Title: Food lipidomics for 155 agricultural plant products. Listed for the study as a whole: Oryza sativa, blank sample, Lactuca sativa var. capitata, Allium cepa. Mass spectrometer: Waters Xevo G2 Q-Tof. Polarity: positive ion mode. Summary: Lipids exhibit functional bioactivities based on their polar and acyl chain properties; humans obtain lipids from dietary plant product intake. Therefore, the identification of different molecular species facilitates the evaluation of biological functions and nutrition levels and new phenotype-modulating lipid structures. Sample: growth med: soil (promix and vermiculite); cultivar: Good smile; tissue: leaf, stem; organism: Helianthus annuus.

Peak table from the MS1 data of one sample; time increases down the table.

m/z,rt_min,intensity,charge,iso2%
618.432,2.45,7.3e2,-,-
714.493,2.45,3.7e2,-,-
790.510,2.46,7.1e2,-,-
690.508,2.46,4.0e2,-,-
604.431,2.48,1.1e3,-,-
866.539,2.48,4.6e2,-,-
271.274,2.49,3.7e2,-,-
696.483,2.51,8.2e2,1,-
149.934,2.51,6.8e2,-,-
582.402,2.51,6.0e2,-,-
757.551,2.51,5.1e2,-,-
303.234,2.51,4.2e2,-,-
182.128,2.51,3.4e2,-,-
484.359,2.52,6.3e2,-,-
758.562,2.52,4.1e2,-,-
303.287,2.52,3.4e2,-,-
654.436,2.53,1.1e3,-,-
561.378,2.53,8.3e2,-,-
371.097,2.53,4.6e2,-,-
270.283,2.53,3.8e2,-,-
586.456,2.53,3.3e2,-,-
167.106,2.55,1.3e3,-,-
542.405,2.55,1.1e3,-,-
729.501,2.55,1.0e3,-,-
491.347,2.55,7.6e2,-,-
678.475,2.55,5.3e2,-,-
199.098,2.55,4.8e2,-,-
271.282,2.55,4.4e2,-,-
688.488,2.55,4.2e2,-,-
581.415,2.55,4.0e2,-,-
489.355,2.58,1.6e3,-,-
147.045,2.58,1.3e3,-,-
509.369,2.58,5.0e2,-,-
660.469,2.58,5.0e2,-,-
646.423,2.58,3.8e2,-,-
804.487,2.60,5.7e2,-,-
170.132,2.62,6.9e2,-,-
1076.891,2.62,6.1e2,-,-
643.471,2.62,4.3e2,-,-
568.427,2.62,3.3e2,-,-
111.119,2.64,1.3e3,-,-
283.262,2.64,1.0e3,-,-
349.258,2.64,7.0e2,-,-
301.217,2.69,1.1e3,-,-
970.606,2.69,9.0e2,-,-
190.961,2.69,3.5e2,-,-
644.463,2.69,3.1e2,-,-
209.154,2.72,1.4e3,-,-
617.420,2.72,1.3e3,-,-
526.409,2.72,7.9e2,-,-
968.599,2.72,7.3e2,-,-
149.931,2.72,6.6e2,-,-
714.522,2.72,4.2e2,-,-
481.297,2.75,9.1e2,-,-
600.341,2.75,8.8e2,-,-
503.347,2.75,7.8e2,-,-
795.525,2.75,5.8e2,-,-
504.341,2.75,5.3e2,-,-
147.045,2.77,1.2e3,-,-
510.377,2.77,1.0e3,-,-
328.321,2.77,6.2e2,-,-
793.515,2.77,4.5e2,-,-
800.506,2.79,7.8e2,-,-
118.087,2.79,4.2e2,-,-
1077.223,2.79,3.8e2,-,-
170.129,2.80,5.2e2,-,-
824.566,2.83,1.2e3,-,-
690.505,2.83,7.6e2,-,-
831.541,2.83,5.3e2,-,-
788.468,2.83,3.5e2,-,-
211.172,2.85,1.4e3,-,-
567.411,2.85,1.1e3,-,-
341.314,2.85,8.9e2,-,-
970.617,2.87,8.2e2,-,-
822.559,2.87,6.9e2,-,-
423.789,2.87,5.5e2,-,-
743.471,2.87,3.4e2,-,-
421.288,2.90,3.3e2,-,-
412.776,2.92,1.5e3,-,-
478.363,2.92,1.4e3,-,-
149.935,2.92,7.2e2,-,-
566.372,2.92,6.9e2,-,-
756.537,2.92,4.8e2,-,-
866.581,2.95,1.1e3,-,-
865.581,2.95,1.0e3,-,-
777.512,2.95,7.1e2,-,-
551.412,2.95,5.0e2,-,-
847.564,2.95,3.7e2,-,-
425.289,2.95,3.4e2,-,-
811.499,2.97,1.5e3,-,-
609.453,2.97,1.4e3,-,-
553.412,2.97,1.1e3,-,-
866.595,2.97,8.4e2,-,-
685.504,2.97,4.3e2,-,-
379.270,2.97,3.7e2,-,-
363.274,2.97,3.6e2,-,-
832.509,2.97,3.5e2,-,-
568.429,3.00,8.1e2,-,-
771.551,3.00,4.5e2,-,-
629.466,3.00,3.7e2,-,-
903.692,3.03,6.7e2,-,-
118.086,3.03,3.7e2,-,-
741.566,3.05,1.3e3,-,-
740.526,3.05,5.2e2,-,-
181.128,3.05,4.5e2,-,-
599.414,3.09,1.2e3,-,-
771.509,3.09,7.6e2,-,-
188.959,3.09,7.1e2,-,-
816.530,3.09,3.2e2,-,-
450.359,3.12,1.0e3,-,-
436.341,3.12,4.5e2,-,-
833.510,3.12,4.1e2,-,-
597.455,3.12,3.6e2,-,-
789.545,3.16,1.2e3,-,-
813.509,3.16,9.7e2,-,-
425.296,3.16,7.0e2,-,-
775.551,3.16,6.7e2,-,-
799.571,3.16,5.8e2,-,-
283.208,3.16,3.4e2,-,-
755.517,3.19,1.1e3,-,-
758.561,3.19,8.1e2,-,-
779.502,3.19,4.4e2,-,-
770.503,3.19,4.3e2,-,-
142.029,3.22,8.0e2,-,-
822.571,3.22,4.6e2,-,-
780.523,3.24,6.6e2,-,-
727.510,3.24,3.4e2,-,-
779.536,3.26,8.7e2,-,-
794.525,3.26,7.1e2,-,-
170.129,3.26,5.3e2,-,-
601.430,3.28,1.4e3,-,-
147.933,3.28,1.0e3,-,-
695.529,3.28,1.0e3,-,-
405.278,3.28,4.9e2,-,-
566.394,3.28,4.2e2,-,-
774.555,3.31,1.3e3,-,-
690.499,3.31,9.4e2,-,-
811.573,3.31,8.6e2,-,-
773.555,3.31,8.3e2,-,-
721.514,3.31,5.4e2,-,-
493.386,3.33,1.3e3,-,-
677.521,3.33,5.0e2,-,-
169.134,3.33,3.8e2,-,-
831.495,3.33,3.5e2,-,-
840.562,3.35,9.5e2,-,-
190.958,3.35,7.5e2,-,-
149.932,3.35,7.4e2,-,-
335.259,3.35,6.2e2,-,-
714.513,3.37,1.2e3,-,-
538.406,3.37,1.2e3,-,-
413.799,3.37,1.1e3,2,-
463.368,3.37,8.5e2,-,-
776.506,3.37,6.9e2,-,-
445.364,3.37,4.9e2,-,-
813.590,3.37,3.4e2,-,-
798.569,3.40,1.1e3,-,-
712.492,3.40,6.7e2,-,-
566.405,3.40,3.5e2,-,-
481.364,3.44,3.9e2,-,-
285.225,3.46,1.1e3,-,-
267.208,3.46,7.2e2,-,-
798.540,3.49,6.5e2,-,-
812.589,3.53,1.4e3,-,-
862.560,3.57,1.6e3,-,-
1494.011,3.60,3.6e2,-,-
849.570,3.67,6.7e2,-,-
878.587,3.74,5.3e2,-,-
711.497,3.86,1.4e3,-,-
688.493,3.86,1.2e3,-,-
601.515,3.89,1.1e3,-,-
1442.012,3.89,9.9e2,-,-
726.519,3.89,5.4e2,-,-
1478.087,3.89,4.1e2,-,-
756.768,3.96,1.4e3,-,-
1503.083,3.96,1.1e3,-,-
865.595,4.00,1.1e3,-,-
1563.072,4.00,7.6e2,-,-
1566.183,4.04,9.7e2,-,-
503.441,4.07,8.6e2,-,-
690.509,4.11,1.5e3,-,-
1445.080,4.11,9.6e2,1,53
793.578,4.11,7.0e2,-,-
190.956,4.11,5.2e2,-,-
851.613,4.11,3.1e2,-,-
758.781,4.14,1.5e3,-,-
1529.120,4.14,1.5e3,-,-
1528.151,4.14,1.4e3,-,-
826.578,4.14,8.6e2,-,-
728.528,4.18,1.4e3,-,-
759.809,4.18,1.3e3,-,-
395.362,4.18,5.3e2,-,-
745.570,4.21,1.0e3,-,-
1509.103,4.21,7.2e2,-,-
322.267,4.25,1.2e3,-,-
1545.149,4.25,1.0e3,-,-
556.531,4.25,5.3e2,-,-
826.596,4.29,1.2e3,-,-
793.553,4.29,8.1e2,-,-
840.610,4.29,4.2e2,-,-
883.664,4.32,1.3e3,-,-
